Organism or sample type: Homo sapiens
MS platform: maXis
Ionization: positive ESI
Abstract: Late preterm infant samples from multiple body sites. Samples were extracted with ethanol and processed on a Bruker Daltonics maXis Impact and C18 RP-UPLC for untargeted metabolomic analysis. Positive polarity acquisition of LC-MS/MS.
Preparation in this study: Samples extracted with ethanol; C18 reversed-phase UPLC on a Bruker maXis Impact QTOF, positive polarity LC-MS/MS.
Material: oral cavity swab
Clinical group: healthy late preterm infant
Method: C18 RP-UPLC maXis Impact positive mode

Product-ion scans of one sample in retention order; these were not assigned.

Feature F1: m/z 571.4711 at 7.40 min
71.0878(7), 85.1033(11), 89.0617(49), 99.1190(5),
111.1200(5), 113.1351(8), 117.0935(4), 127.1513(6),
133.0887(100), 134.0914(4), 177.1156(44), 178.1186(6),
183.2140(9), 221.1432(9), 227.2416(4), 271.2683(7),
283.1821(4), 315.2958(6), 327.2090(5), 371.2359(19),
553.4410(24), 554.4451(9)

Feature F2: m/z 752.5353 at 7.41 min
751.5306(100), 752.5344(38)

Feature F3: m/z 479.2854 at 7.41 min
89.0616(4), 133.0883(7), 137.0025(46), 147.0239(5),
191.0143(15), 193.0655(6), 200.9990(9), 219.0094(100),
220.0127(8), 237.0202(11), 275.0728(8), 293.0828(10),
349.1481(7)

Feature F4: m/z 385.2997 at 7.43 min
89.0613(5), 161.0688(8), 163.0304(10), 167.0635(4),
181.0413(5), 183.0813(5), 205.0939(5), 207.0580(23),
225.0665(7), 233.0754(18), 240.1165(3), 251.0362(3),
251.0833(38), 252.0871(4), 271.1351(5), 274.1874(5),
277.1035(28), 277.1364(5), 293.1537(5), 301.2100(3),
303.1181(8), 321.1283(9), 340.2286(3), 362.2415(18),
362.7401(7), 363.2448(4), 365.1563(6), 385.3004(100)

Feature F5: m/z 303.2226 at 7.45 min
71.0148(22), 89.0255(100), 99.0098(6), 145.0894(16)

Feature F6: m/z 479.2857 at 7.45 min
89.0623(6), 133.0880(7), 137.0025(47), 147.0232(6),
191.0145(16), 193.0666(5), 200.9977(11), 219.0094(100),
220.0132(7), 237.0206(11), 275.0728(7), 293.0842(7),
349.1473(5)

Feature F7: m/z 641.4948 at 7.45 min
85.1039(8), 89.0620(39), 117.0925(4), 133.0887(55),
134.0918(4), 177.1158(25), 183.2146(7), 221.1423(6),
325.2053(100), 326.2088(17), 337.1106(73), 338.1152(11),
341.1792(6), 355.2233(5)

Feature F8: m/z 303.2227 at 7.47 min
71.0151(19), 89.0255(100), 145.0892(20)

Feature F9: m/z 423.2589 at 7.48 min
134.9870(10), 152.9980(42), 162.9825(32), 180.9935(100),
181.9969(5), 199.0043(16), 237.0571(5)

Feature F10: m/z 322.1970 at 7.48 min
71.0149(35), 89.0258(100), 110.9772(12), 128.9902(9),
129.0272(7), 131.0426(8), 145.0894(24), 146.9999(14),
147.0358(7), 149.0501(28), 165.0416(7), 167.0628(19),
190.9909(6), 207.0559(9), 219.0632(7), 221.0776(7),
229.0420(11), 233.0737(8), 247.0533(18), 269.1400(26),
277.1369(16), 283.0788(9)

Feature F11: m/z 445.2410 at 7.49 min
177.0320(4), 179.0715(17), 259.0392(15), 287.1086(4),
315.1029(19), 333.1142(11), 343.1711(5), 389.1776(27),
390.1804(5), 443.3429(100), 445.2414(57)

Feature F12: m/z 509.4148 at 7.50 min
71.0880(6), 85.1035(9), 89.0619(58), 133.0888(58),
134.0914(6), 177.1155(15), 180.9938(6), 183.2153(4),
205.0959(6), 257.0511(5), 283.1813(5), 296.1992(100),
296.7005(30), 297.2018(7), 367.0904(6), 385.0995(5),
441.1665(9)

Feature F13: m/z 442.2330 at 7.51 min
152.9982(12), 159.0214(7), 162.9828(10), 177.0322(16),
179.0717(61), 180.9935(45), 197.0823(7), 199.0039(8),
217.9789(18), 228.9821(6), 230.1580(8), 231.0439(7),
246.0108(13), 259.0395(59), 274.0424(13), 277.0493(9),
285.0466(11), 287.1080(16), 289.1234(5), 302.0746(8),
315.1029(68), 330.1075(8), 333.1148(42), 343.1715(19),
345.1878(7), 371.1671(15), 389.1778(100), 390.1806(8)

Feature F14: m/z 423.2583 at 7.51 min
134.9868(12), 152.9979(50), 162.9823(37), 180.9932(100),
181.9966(5), 199.0040(16)

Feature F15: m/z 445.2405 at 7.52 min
179.0714(4), 389.1776(6), 443.3425(100), 445.2404(11)

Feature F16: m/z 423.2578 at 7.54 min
89.0616(6), 134.9868(12), 152.9975(51), 162.9819(38),
180.9928(100), 181.9961(4), 199.0034(15)

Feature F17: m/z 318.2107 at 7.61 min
105.0353(57), 106.0390(21), 139.0546(7), 145.0217(6),
148.0577(6), 149.0618(100), 150.0656(93), 151.0675(5),
161.0671(15), 163.0285(21), 181.0421(13), 183.0807(21),
189.0462(11), 205.0932(21), 207.0569(39), 208.0612(6),
225.0687(17), 227.1057(16), 233.0746(19), 251.0842(33),
252.0835(5), 259.0907(5), 274.1825(6), 277.0999(32),
278.1010(7), 295.1144(6), 296.1990(11), 318.2106(89)

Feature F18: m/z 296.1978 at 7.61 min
100.9935(6), 135.0535(5), 135.1177(5), 139.0523(13),
145.0202(10), 161.0675(29), 163.0302(32), 181.0402(17),
183.0818(40), 189.0460(21), 195.0565(5), 197.0202(4),
205.0937(30), 207.0566(47), 215.0258(9), 225.0673(15),
233.0736(32), 251.0841(52), 252.0861(6), 274.1815(12),
277.1003(33), 278.1034(4), 296.1985(100)

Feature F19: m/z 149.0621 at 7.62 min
77.0409(27), 95.0511(49), 105.0366(100), 106.0456(5),
149.0634(20)

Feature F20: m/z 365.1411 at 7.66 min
151.0995(5), 161.0682(5), 207.0573(12), 233.0773(6),
251.0853(8), 362.2388(6), 362.7379(13), 365.1419(100)

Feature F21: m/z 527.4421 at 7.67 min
89.0617(32), 133.0879(53), 177.1149(20), 183.2141(8),
221.1441(6), 327.2065(15), 509.4125(6), 525.3588(100),
525.8610(64)

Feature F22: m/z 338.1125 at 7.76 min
98.9767(17), 105.0351(35), 197.0192(18), 215.0264(17),
269.1410(17), 338.1139(100)

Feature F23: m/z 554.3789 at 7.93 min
89.0602(1), 117.0918(3), 133.0891(3), 151.1113(1),
175.1343(2), 177.1155(2), 313.2026(1), 327.2050(1),
331.2118(1), 347.1801(1), 389.2535(2), 447.2964(1),
505.3421(1), 537.4365(1), 551.2805(1), 551.3754(6),
551.6339(1), 551.8754(5), 552.3767(2), 554.3781(100)

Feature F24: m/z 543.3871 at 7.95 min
97.0640(12), 99.0795(13), 117.0914(76), 118.0973(14),
133.0896(32), 157.1237(12), 175.1347(45), 221.1443(14),
233.0806(33), 233.1776(12), 255.1626(19), 313.2041(30),
327.1992(13), 331.2032(12), 337.1104(100), 338.1095(22),
371.2489(22), 389.2559(54), 390.2625(18), 429.2856(12),
446.2872(11), 447.3006(56), 448.2980(14), 503.3306(15),
505.3371(36), 506.3453(20), 541.3821(13), 543.3947(23)

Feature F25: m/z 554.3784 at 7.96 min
89.0602(2), 117.0936(4), 133.0884(5), 175.1334(3),
331.2135(2), 389.2544(3), 447.2976(1), 551.2912(2),
551.3806(5), 551.6299(2), 551.8671(4), 554.3791(100)

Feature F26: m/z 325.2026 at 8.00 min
137.0014(7), 184.2091(16), 186.2238(100), 187.2270(13),
325.2015(54)

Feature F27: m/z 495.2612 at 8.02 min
85.1020(4), 89.0620(20), 101.0625(5), 133.0874(27),
177.1156(5), 283.1777(11), 383.1351(15), 384.1396(7),
439.1964(31), 440.1978(6), 449.3394(7), 479.4005(4),
493.3342(100), 495.2625(40)

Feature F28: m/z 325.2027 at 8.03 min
137.0010(8), 184.2087(12), 186.2238(100), 187.2276(8),
197.0146(10), 215.0259(15), 269.1380(9), 325.2018(76)

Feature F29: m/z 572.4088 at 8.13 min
99.0825(10), 117.0922(61), 118.0949(6), 157.1253(5),
175.1352(31), 233.0811(8), 233.1764(19), 255.1600(8),
261.1129(63), 313.2005(12), 337.1075(100), 338.1110(15),
365.1397(41), 371.2448(16), 389.2521(17), 429.2906(7),
447.2975(21), 505.3426(10), 545.3658(8), 563.3862(20),
569.3668(14), 569.8820(9)

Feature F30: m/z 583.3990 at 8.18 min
99.0825(1), 115.0763(1), 117.0918(3), 157.1048(1),
175.1349(1), 233.1759(1), 255.1571(1), 267.1598(2),
273.1725(1), 313.2005(1), 337.1119(2), 389.2556(2),
429.2892(1), 447.2996(2), 448.3011(1), 505.3388(1),
558.0327(1), 563.3769(1), 564.3857(1), 580.3897(3),
580.8842(1), 581.3162(1), 581.3914(2), 583.3986(100)

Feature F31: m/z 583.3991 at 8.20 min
59.0488(1), 81.0331(1), 117.0916(2), 157.1078(1),
175.1341(2), 233.1787(1), 249.0830(1), 263.0012(1),
267.1577(2), 313.2013(2), 331.2091(2), 337.1087(2),
371.2449(1), 389.2507(2), 447.2968(3), 506.3393(1),
563.3837(2), 580.3868(3), 580.8770(1), 581.3914(2),
583.3984(100)

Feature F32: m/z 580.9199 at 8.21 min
152.9962(8), 162.9817(5), 180.9914(54), 199.0025(9),
216.9918(8), 219.0073(9), 235.0020(36), 237.0545(10),
244.9874(15), 262.9981(100), 264.0011(11), 281.0082(6),
291.0669(5), 293.1156(4), 319.0604(15), 337.0683(5),
393.1389(5), 449.1978(10)

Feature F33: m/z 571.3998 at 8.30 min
97.0684(14), 99.0800(5), 115.0765(100), 133.0872(8),
156.0991(7), 157.1244(7), 175.0230(7), 231.1613(9),
253.1439(5), 255.1635(4), 261.1141(28), 309.0606(5),
311.1863(15), 329.1935(8), 337.1100(40), 338.1115(7),
365.1419(15), 369.2239(6), 383.2066(13), 387.2404(21),
389.2516(5), 427.2731(4), 445.2781(13), 447.3068(4),
485.2993(4), 503.3192(6), 561.3726(4), 569.4084(15)

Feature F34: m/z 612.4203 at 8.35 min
117.0917(3), 143.0331(1), 162.9827(1), 167.0712(1),
175.1351(3), 179.0728(1), 180.9918(4), 199.0002(1),
233.1758(2), 237.0585(1), 259.0343(2), 269.1365(3),
278.9912(1), 313.1972(1), 315.0976(4), 317.1758(1),
331.0915(1), 353.0678(1), 389.1745(2), 389.2531(1),
409.1271(1), 447.2965(1), 561.2476(2), 609.3417(2),
609.4134(3), 609.9080(2), 610.3465(1), 612.4194(100)

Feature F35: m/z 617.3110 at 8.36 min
167.0693(3), 177.0301(3), 179.0687(9), 195.0653(2),
259.0347(11), 269.1377(24), 270.1403(3), 275.0316(9),
315.0999(33), 316.0992(3), 331.0954(8), 333.1095(4),
351.1440(2), 389.1743(13), 413.9811(2), 475.9932(3),
477.9933(3), 487.1716(3), 515.2357(3), 540.0093(10),
543.2375(5), 558.0224(4), 561.2476(12), 562.2554(3),
613.9284(5), 614.4302(3), 615.4371(3), 617.3109(100)

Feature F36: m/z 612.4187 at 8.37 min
99.0083(1), 117.0922(2), 155.0716(1), 175.1349(1),
179.0711(1), 180.9911(4), 199.0013(2), 209.0570(2),
233.1759(1), 259.0360(1), 265.1238(1), 269.1385(3),
283.2658(3), 284.2703(1), 315.0972(2), 331.0908(1),
351.1454(1), 389.1753(1), 389.2528(2), 409.1310(1),
417.2435(2), 447.2997(2), 561.2454(1), 609.3323(2),
609.4077(2), 610.3397(2), 610.4337(1), 612.4191(100)

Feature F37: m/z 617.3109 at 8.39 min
167.0703(6), 177.0317(3), 179.0695(15), 259.0362(8),
269.1372(25), 275.0297(5), 315.1000(32), 316.1075(5),
331.0938(9), 331.9523(3), 333.1086(6), 389.1724(16),
390.1763(3), 393.9672(3), 413.9794(3), 476.0013(3),
477.9926(7), 487.1758(4), 515.2459(3), 540.0101(20),
543.2418(8), 558.0164(5), 561.2484(12), 562.2507(4),
613.9244(11), 614.4239(4), 615.4423(3), 617.3112(100)

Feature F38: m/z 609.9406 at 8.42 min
99.0065(20), 99.0827(12), 115.0761(15), 117.0919(100),
155.0716(11), 157.1046(16), 175.1331(31), 180.9889(27),
186.1265(19), 233.1752(16), 291.2192(11), 313.2007(23),
317.1748(11), 331.2128(35), 337.1024(11), 353.0593(11),
365.1382(13), 371.2429(11), 389.2534(34), 429.2712(10),
447.2914(47), 448.3029(18), 487.3282(15), 505.3417(32),
563.3801(44), 606.4503(14), 606.8873(11), 608.4038(17)

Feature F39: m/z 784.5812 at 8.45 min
89.0613(4), 133.0878(12), 177.1137(5), 184.0757(12),
309.2810(100), 310.2855(25), 445.2349(5), 784.5830(6)

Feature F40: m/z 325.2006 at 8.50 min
102.0917(6), 269.1351(6), 284.2977(100), 285.3025(20),
325.2017(44)

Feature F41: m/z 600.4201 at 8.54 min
97.0660(13), 115.0756(100), 116.0805(13), 117.0915(10),
149.0613(6), 156.0977(5), 157.1239(9), 173.1191(7),
231.1591(9), 253.1421(7), 261.1148(19), 271.1938(6),
311.1858(16), 329.1964(10), 365.1371(35), 366.1429(7),
369.2242(7), 370.2320(5), 387.2379(29), 388.2453(6),
445.2827(25), 446.2818(7), 485.3076(6), 503.3167(15),
561.3722(10), 597.3840(8), 597.8946(11), 598.4026(9)

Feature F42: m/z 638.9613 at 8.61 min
99.0809(12), 115.0753(14), 117.0918(50), 157.1058(21),
157.1251(12), 175.1342(49), 186.1251(13), 233.1760(31),
234.1820(8), 255.1593(12), 291.2160(7), 297.2823(10),
303.1443(7), 313.2020(11), 325.2008(100), 326.2021(17),
331.2133(12), 337.1071(57), 338.1094(15), 389.2548(32),
390.2620(6), 447.2947(31), 505.3344(25), 563.3832(23),
621.4202(24), 622.4265(8), 635.4512(7), 637.3611(12)

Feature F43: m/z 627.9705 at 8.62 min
81.0316(13), 87.0448(16), 99.0802(18), 108.0872(14),
115.0762(20), 117.0923(100), 137.1072(10), 157.1050(11),
157.1232(24), 175.1337(78), 233.1768(37), 255.1575(14),
265.0038(8), 313.1979(32), 331.2094(27), 337.1104(8),
371.2398(16), 387.2240(8), 389.2538(58), 447.2954(57),
448.2935(8), 487.3215(9), 505.3389(59), 506.3426(11),
545.3715(12), 563.3774(38), 564.3843(12), 621.4218(31)

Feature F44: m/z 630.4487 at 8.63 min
81.0320(11), 87.0452(22), 99.0806(14), 108.0859(15),
115.0756(16), 117.0917(100), 157.1047(17), 157.1230(20),
175.1346(64), 176.1378(10), 233.1752(26), 255.1608(13),
313.2014(31), 331.2129(19), 371.2428(14), 389.2550(69),
390.2530(18), 429.2857(10), 447.2947(75), 448.2985(19),
503.3218(9), 505.3368(55), 506.3415(16), 561.3623(10),
563.3784(40), 564.3795(20), 621.4248(40), 622.4321(16)

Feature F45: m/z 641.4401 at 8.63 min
99.0823(1), 117.0914(4), 157.1049(2), 175.1348(2),
186.1252(1), 233.1759(1), 255.1609(1), 297.2808(1),
305.1536(1), 313.2013(1), 325.1983(6), 326.2040(1),
331.2088(1), 337.1067(4), 338.1072(1), 371.2371(1),
389.2577(2), 429.2852(1), 447.2968(2), 448.2955(1),
505.3413(3), 506.3365(1), 563.3815(1), 621.4219(1),
622.4332(1), 638.4350(1), 641.4396(100)

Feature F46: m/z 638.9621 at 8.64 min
81.0307(11), 87.0466(13), 115.0755(12), 117.0919(63),
157.1062(31), 175.1349(56), 186.1266(18), 233.1740(25),
291.2148(9), 303.1372(13), 313.2003(29), 325.1999(100),
326.2039(21), 331.2114(19), 337.1068(79), 338.1086(12),
371.2368(14), 389.2521(39), 390.2531(9), 447.2958(44),
448.2972(11), 505.3353(28), 506.3369(13), 545.3622(9),
563.3752(31), 564.3824(9), 621.4199(24), 637.3587(9)

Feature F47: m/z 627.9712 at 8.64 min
59.0515(10), 87.0448(23), 99.0808(26), 108.0876(17),
115.0753(22), 117.0910(100), 157.1043(39), 157.1220(25),
166.1290(10), 175.1336(79), 233.1762(39), 255.1582(13),
291.2156(9), 313.1985(39), 325.1996(16), 331.2097(34),
371.2443(22), 389.2533(68), 390.2560(9), 429.2876(8),
447.2948(62), 448.2961(22), 505.3364(65), 561.3613(12),
563.3795(45), 564.3786(11), 621.4152(35), 622.4324(13)

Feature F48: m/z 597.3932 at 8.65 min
81.0329(2), 87.0443(5), 115.0774(3), 157.1245(1),
194.1069(2), 203.1455(2), 261.1355(4), 276.2111(2),
297.2827(2), 337.1083(2), 341.1967(3), 389.2531(2),
390.2618(2), 447.3008(2), 574.3897(5), 574.8951(5),
575.4008(2), 594.4048(2), 597.3954(100)

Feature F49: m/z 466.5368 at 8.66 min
180.9879(2), 242.2874(3), 261.1145(2), 337.1071(2),
368.3532(4), 466.5384(100)

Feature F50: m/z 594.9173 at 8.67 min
87.0452(100), 101.0590(37), 157.1246(50), 203.1273(36),
337.1049(38), 447.2894(38), 563.3757(52), 574.3924(77),
593.3915(37)

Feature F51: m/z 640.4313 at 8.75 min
97.0651(3), 101.0603(1), 115.0760(7), 117.0933(1),
141.0927(1), 157.1245(1), 185.1189(1), 231.1606(1),
261.1108(1), 311.1884(1), 325.2007(20), 326.2047(3),
327.2076(1), 337.1058(14), 338.1166(3), 369.2240(2),
387.2383(2), 389.2522(1), 445.2911(2), 447.2907(2),
505.3344(2), 590.3832(1), 590.8916(1), 591.3895(1),
621.4178(1), 638.4623(1), 638.6150(1), 640.4318(100)
